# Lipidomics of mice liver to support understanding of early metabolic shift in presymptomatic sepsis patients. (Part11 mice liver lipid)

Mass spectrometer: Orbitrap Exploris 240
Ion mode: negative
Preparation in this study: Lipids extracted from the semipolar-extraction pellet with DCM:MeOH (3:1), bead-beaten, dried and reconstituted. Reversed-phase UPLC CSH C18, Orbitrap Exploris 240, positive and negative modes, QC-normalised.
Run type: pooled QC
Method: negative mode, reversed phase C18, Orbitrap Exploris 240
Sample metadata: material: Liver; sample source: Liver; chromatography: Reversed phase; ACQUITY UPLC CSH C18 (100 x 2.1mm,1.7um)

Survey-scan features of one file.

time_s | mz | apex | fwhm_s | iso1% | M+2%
343 | 860.107 | 9.9e5 | 7 | - | -
343 | 848.040 | 7.2e5 | 5 | 64 | 78
343 | 779.115 | 5.6e5 | 5 | 73 | 80
343 | 801.119 | 4.5e5 | 6 | 65 | -
343 | 862.105 | 4.3e5 | 6 | 51 | -
343 | 807.139 | 2.4e5 | 4 | 77 | -
343 | 842.007 | 2.1e5 | 6 | 42 | -
343 | 893.088 | 2.1e5 | 5 | - | -
343 | 962.082 | 1.9e5 | 6 | 84 | 71
343 | 955.052 | 1.8e5 | 5 | 66 | 38
343 | 892.531 | 1.7e5 | 6 | 64 | -
344 | 727.107 | 4.6e5 | 6 | 68 | 52
344 | 655.067 | 3.9e5 | 5 | 55 | 53
344 | 843.167 | 1.5e5 | 5 | - | -
345 | 817.158 | 1.1e6 | 6 | 74 | 64
345 | 774.529 | 9.4e5 | 7 | 45 | 12
345 | 979.130 | 7.6e5 | 5 | 78 | 87
345 | 747.115 | 5.8e5 | 5 | 51 | 27
345 | 880.152 | 3.8e5 | 5 | 71 | 54
345 | 853.135 | 3.4e5 | 5 | 81 | 104
345 | 952.050 | 3.1e5 | 5 | 85 | 105
345 | 951.136 | 3.1e5 | 5 | - | -
345 | 919.075 | 3.0e5 | 5 | 69 | 61
345 | 870.002 | 2.0e5 | 7 | 63 | -
345 | 838.011 | 4.1e5 | 7 | 60 | -
345 | 841.009 | 2.5e5 | 7 | - | -
345 | 944.020 | 2.1e5 | 5 | - | -
345 | 945.021 | 2.0e5 | 5 | 68 | 42
345 | 943.023 | 1.7e5 | 5 | - | -
346 | 848.544 | 5.5e5 | 8 | 66 | -
347 | 935.125 | 5.5e5 | 9 | - | -
347 | 595.100 | 1.4e5 | 6 | 50 | 34
348 | 1038.078 | 7.4e5 | 7 | 81 | 75
348 | 755.115 | 2.0e5 | 5 | 52 | 30
349 | 956.151 | 1.3e6 | 7 | 86 | 77
349 | 849.112 | 7.0e5 | 6 | 73 | 55
349 | 983.051 | 6.2e5 | 6 | 87 | -
349 | 952.139 | 3.9e5 | 11 | - | -
349 | 1055.130 | 2.9e5 | 7 | - | -
349 | 931.130 | 1.4e6 | 7 | 66 | 52
349 | 929.132 | 1.2e6 | 7 | 86 | -
349 | 1020.019 | 1.1e6 | 6 | 62 | 52
349 | 1018.020 | 7.2e5 | 6 | 101 | -
349 | 985.050 | 6.9e5 | 7 | 78 | 55
349 | 936.125 | 3.3e5 | 9 | 84 | -
349 | 965.156 | 2.4e5 | 6 | 92 | 76
349 | 808.513 | 2.3e5 | 10 | 45 | -
349 | 1057.129 | 2.2e5 | 7 | 48 | -
349 | 733.550 | 1.6e5 | 9 | 43 | -
349 | 1053.051 | 1.5e5 | 3 | 42 | -
349 | 1080.028 | 1.5e5 | 6 | 49 | -
350 | 877.151 | 3.0e5 | 16 | 60 | -
350 | 821.116 | 2.0e5 | 9 | 71 | 61
350 | 1053.133 | 1.5e5 | 7 | 87 | -
350 | 984.125 | 1.9e5 | 9 | 62 | 27
351 | 741.154 | 3.8e5 | 6 | 56 | -
351 | 783.200 | 1.6e5 | 5 | 59 | -
351 | 819.129 | 1.6e5 | 5 | 65 | -
352 | 778.044 | 7.4e5 | 5 | 61 | 95
352 | 788.073 | 5.4e5 | 6 | 67 | 69
352 | 782.040 | 3.0e5 | 6 | 54 | 21
352 | 798.102 | 2.1e5 | 6 | 53 | 26
352 | 768.015 | 1.8e5 | 5 | 40 | 110
352 | 859.534 | 1.4e6 | 7 | 50 | 16
353 | 893.087 | 1.7e5 | 11 | - | -
354 | 836.544 | 4.9e5 | 7 | 50 | 14
354 | 939.161 | 8.9e5 | 7 | 85 | 79
355 | 895.085 | 1.6e5 | 10 | - | -
356 | 909.088 | 4.4e5 | 7 | 80 | 76
356 | 930.502 | 4.3e5 | 7 | 52 | -
356 | 904.115 | 2.7e5 | 7 | - | -
356 | 998.489 | 2.5e5 | 9 | - | -
356 | 852.506 | 1.7e5 | 5 | - | -
356 | 831.113 | 1.2e6 | 7 | 72 | 80
356 | 864.105 | 8.1e5 | 7 | 40 | -
356 | 833.035 | 7.6e5 | 7 | 64 | 88
356 | 802.122 | 5.8e5 | 7 | - | -
356 | 671.099 | 5.2e5 | 7 | 64 | 59
356 | 936.518 | 2.1e5 | 9 | 58 | -
356 | 877.115 | 1.8e5 | 6 | - | -
356 | 843.063 | 1.6e5 | 7 | - | -
356 | 928.094 | 1.5e5 | 5 | - | -
357 | 868.531 | 8.2e5 | 7 | 44 | 14
357 | 815.140 | 5.3e5 | 7 | 71 | -
357 | 930.012 | 3.1e5 | 5 | 54 | -
357 | 790.514 | 2.7e5 | 8 | 46 | -
357 | 827.060 | 2.5e5 | 7 | 72 | -
357 | 844.064 | 2.3e5 | 4 | - | -
357 | 744.174 | 1.9e5 | 6 | - | -
357 | 915.017 | 1.7e5 | 7 | 87 | 105
357 | 866.007 | 1.6e5 | 6 | 72 | -
358 | 1487.286 | 7.9e5 | 4 | 106 | -
358 | 877.038 | 2.7e5 | 4 | - | -
358 | 876.038 | 2.6e5 | 5 | - | -
358 | 894.083 | 2.5e5 | 10 | - | -
358 | 891.009 | 2.4e5 | 5 | 61 | 83
358 | 902.113 | 2.2e5 | 8 | - | -
358 | 828.154 | 2.2e5 | 6 | 83 | 59
358 | 914.017 | 1.8e5 | 5 | - | -
358 | 902.034 | 1.6e5 | 5 | 84 | -
358 | 905.112 | 6.3e5 | 8 | 61 | -
358 | 903.115 | 4.4e5 | 7 | - | -
358 | 826.061 | 2.9e5 | 7 | - | -
358 | 928.015 | 2.5e5 | 7 | 93 | -
358 | 938.043 | 2.5e5 | 7 | 49 | -
358 | 653.088 | 2.2e5 | 6 | - | -
358 | 789.238 | 2.1e5 | 5 | - | -
358 | 927.093 | 1.9e5 | 7 | - | -
358 | 984.961 | 1.8e5 | 7 | 77 | 84
358 | 204.974 | 1.7e5 | 37 | - | -
360 | 919.020 | 1.5e5 | 7 | - | -
360 | 607.328 | 1.7e5 | 5 | - | -
361 | 221.025 | 6.8e5 | 31 | - | -
361 | 1069.096 | 2.4e5 | 3 | 79 | 85
361 | 1067.113 | 1.8e5 | 3 | 72 | -
362 | 953.121 | 8.8e5 | 14 | 89 | 87
362 | 864.068 | 8.2e5 | 3 | 58 | 97
362 | 874.101 | 6.2e5 | 3 | 54 | 48
362 | 856.040 | 6.0e5 | 3 | 61 | -
362 | 854.042 | 5.2e5 | 3 | 63 | -
362 | 854.495 | 2.8e5 | 6 | - | -
362 | 879.118 | 2.7e5 | 7 | 71 | -
362 | 916.465 | 2.1e5 | 3 | - | -
362 | 817.151 | 1.1e6 | 5 | 70 | 58
362 | 918.547 | 7.1e5 | 8 | 58 | -
362 | 892.531 | 2.8e5 | 5 | - | -
362 | 841.532 | 2.2e5 | 3 | - | -
362 | 889.152 | 2.2e5 | 3 | - | -
363 | 980.517 | 4.0e5 | 6 | - | -
363 | 1048.505 | 3.2e5 | 4 | - | -
363 | 884.539 | 2.7e5 | 4 | - | -
363 | 829.112 | 2.7e5 | 3 | - | -
363 | 602.481 | 1.6e5 | 3 | - | -
363 | 202.073 | 1.6e5 | 5 | - | -
364 | 768.188 | 2.9e5 | 3 | 65 | -
365 | 683.172 | 1.2e6 | 6 | - | -
365 | 684.172 | 1.0e6 | 5 | 47 | -
365 | 639.127 | 5.1e5 | 5 | - | -
365 | 993.186 | 4.3e5 | 3 | - | -
366 | 923.105 | 9.9e5 | 9 | 69 | 47
366 | 567.088 | 6.7e5 | 7 | - | -
366 | 1003.091 | 5.1e5 | 3 | - | -
366 | 1005.093 | 4.2e5 | 9 | - | -
366 | 946.203 | 1.2e6 | 5 | - | -
366 | 242.056 | 9.8e5 | 5 | - | -
366 | 932.135 | 9.1e5 | 8 | - | -
366 | 990.207 | 7.7e5 | 3 | - | -
366 | 922.105 | 7.6e5 | 9 | - | -
366 | 656.160 | 6.1e5 | 8 | - | -
366 | 989.209 | 5.5e5 | 4 | - | -
366 | 859.533 | 5.1e5 | 7 | - | -
366 | 922.178 | 3.5e5 | 6 | - | -
367 | 998.161 | 9.6e5 | 10 | 78 | 54
367 | 898.203 | 9.6e5 | 6 | - | -
367 | 933.132 | 9.4e5 | 9 | - | -
367 | 227.494 | 5.5e5 | 7 | - | -
367 | 288.936 | 4.3e5 | 9 | - | -
367 | 974.098 | 4.2e5 | 7 | - | -
367 | 857.205 | 4.0e5 | 8 | - | -
367 | 803.198 | 3.5e5 | 8 | - | -
367 | 948.131 | 2.8e5 | 5 | - | -
368 | 805.103 | 1.2e6 | 7 | - | -
368 | 804.106 | 1.0e6 | 8 | - | -
368 | 201.071 | 1.0e6 | 7 | - | -
368 | 960.138 | 9.3e5 | 7 | - | -
368 | 902.215 | 7.2e5 | 9 | - | -
368 | 219.557 | 4.4e5 | 5 | - | -
368 | 931.135 | 1.3e6 | 7 | - | -
368 | 203.074 | 1.3e6 | 7 | - | -
368 | 655.159 | 7.0e5 | 7 | - | -
368 | 911.193 | 6.4e5 | 8 | 89 | 110
368 | 935.129 | 6.4e5 | 6 | - | -
368 | 975.098 | 6.3e5 | 7 | - | -
368 | 219.307 | 5.3e5 | 5 | - | -
368 | 1015.167 | 4.9e5 | 9 | - | -
368 | 992.191 | 4.5e5 | 10 | - | -
368 | 317.072 | 3.7e5 | 6 | - | -
369 | 921.105 | 1.1e6 | 9 | - | -
369 | 997.161 | 1.0e6 | 10 | - | -
369 | 299.044 | 1.0e6 | 6 | - | -
369 | 745.502 | 8.8e5 | 5 | - | -
369 | 921.180 | 6.5e5 | 8 | - | -
369 | 945.203 | 9.5e5 | 9 | - | -
369 | 225.032 | 8.4e5 | 5 | - | -
369 | 961.139 | 6.2e5 | 7 | 78 | -
369 | 991.190 | 4.4e5 | 10 | - | -
370 | 907.210 | 5.5e5 | 7 | - | -
371 | 760.492 | 9.9e5 | 6 | - | -
371 | 925.103 | 3.4e5 | 3 | - | -
371 | 863.162 | 4.5e5 | 5 | - | -
372 | 956.072 | 1.3e6 | 13 | 83 | -
373 | 919.183 | 3.0e5 | 3 | - | -
375 | 742.155 | 5.1e5 | 9 | - | -
375 | 202.073 | 3.5e5 | 7 | - | -
376 | 1367.351 | 1.4e6 | 5 | 116 | -
376 | 811.038 | 1.2e6 | 7 | 77 | -
376 | 771.147 | 9.1e5 | 8 | 77 | -
376 | 829.569 | 5.2e5 | 8 | - | -
376 | 567.088 | 5.1e5 | 7 | 50 | -
376 | 831.096 | 3.1e5 | 6 | - | -
